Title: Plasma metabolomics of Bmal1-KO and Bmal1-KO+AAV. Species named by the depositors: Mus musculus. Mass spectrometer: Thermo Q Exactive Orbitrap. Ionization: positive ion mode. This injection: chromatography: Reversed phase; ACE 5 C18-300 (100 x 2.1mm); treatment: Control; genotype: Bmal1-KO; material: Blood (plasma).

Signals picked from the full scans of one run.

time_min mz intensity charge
0.67 304.894 6.1e5 -
0.67 560.869 5.5e5 1
0.67 544.892 5.3e5 1
0.67 628.856 5.2e5 -
0.67 612.879 5.2e5 1
0.67 696.843 4.6e5 -
0.67 680.867 3.8e5 1
0.67 816.842 2.5e5 -
0.67 136.073 2.2e5 -
0.67 508.856 1.8e5 -
0.68 748.854 3.6e5 1
0.68 372.881 2.0e5 -
0.68 900.805 1.9e5 -
0.68 884.829 1.8e5 1
0.68 135.002 1.6e5 -
0.68 644.830 1.4e5 -
0.68 157.046 1.3e5 -
0.68 767.839 1.3e5 -
0.68 764.830 3.7e5 -
0.68 440.869 3.3e5 -
0.68 832.818 2.7e5 -
0.68 413.265 1.9e5 -
0.68 181.083 1.7e5 -
0.68 733.846 1.4e5 -
0.68 699.852 1.4e5 -
0.68 167.067 1.3e5 -
0.68 576.843 1.3e5 -
0.68 185.115 1.3e5 -
0.68 141.088 7.4e5 1
0.68 129.052 4.2e5 -
0.68 155.067 1.8e5 -
0.68 665.858 1.5e5 -
0.68 177.088 1.3e5 -
0.68 712.817 1.3e5 -
0.69 668.868 2.7e5 -
0.69 92.981 2.4e5 -
0.69 237.145 1.9e5 -
0.69 245.926 1.2e5 -
0.69 906.823 1.1e6 1
0.69 974.812 5.6e5 -
0.69 710.849 4.4e5 1
0.69 778.837 3.8e5 -
0.69 990.785 3.2e5 -
0.69 736.858 3.2e5 -
0.69 812.830 2.6e5 -
0.69 846.825 2.1e5 -
0.69 880.818 2.0e5 -
0.69 82.027 1.7e5 -
0.69 914.810 1.6e5 -
0.69 726.820 1.4e5 -
0.69 982.797 1.2e5 -
0.69 854.810 9.4e5 1
0.69 922.798 5.4e5 -
0.69 744.843 4.2e5 1
0.69 274.872 4.1e5 -
0.69 676.855 3.8e5 1
0.69 734.808 3.3e5 1
0.69 684.842 3.0e5 -
0.69 642.862 2.9e5 1
0.69 752.830 2.8e5 1
0.69 608.868 2.2e5 -
0.69 820.818 2.1e5 -
0.69 870.783 2.0e5 -
0.69 179.104 1.8e5 -
0.69 804.849 1.6e5 -
0.69 600.880 1.5e5 -
0.69 948.804 1.4e5 -
0.69 888.805 1.3e5 -
0.69 745.343 1.2e5 2
0.70 190.911 1.1e6 -
0.70 326.885 7.0e5 -
0.70 530.848 4.9e5 1
0.70 598.834 4.9e5 -
0.70 239.161 4.0e5 -
0.70 666.822 3.2e5 -
0.70 165.088 2.7e5 -
0.70 802.796 2.6e5 -
0.70 151.072 1.9e5 -
0.70 193.119 1.8e5 -
0.70 327.050 1.6e5 -
0.70 192.909 1.5e5 -
0.70 185.041 1.3e5 -
0.70 938.772 1.3e5 -
0.70 328.885 1.1e5 -
0.70 760.820 1.0e6 -
0.70 828.806 7.6e5 -
0.70 393.082 5.2e5 1
0.70 776.794 5.1e5 -
0.70 896.794 3.6e5 -
0.70 844.782 3.2e5 -
0.70 762.817 2.6e5 -
0.70 964.782 2.1e5 -
0.70 658.836 1.5e5 -
0.70 193.083 1.5e5 -
0.70 645.834 1.1e5 -
0.70 504.844 8.3e5 -
0.70 572.832 6.4e5 -
0.70 750.790 6.2e5 -
0.70 708.806 6.0e5 -
0.70 640.819 5.8e5 -
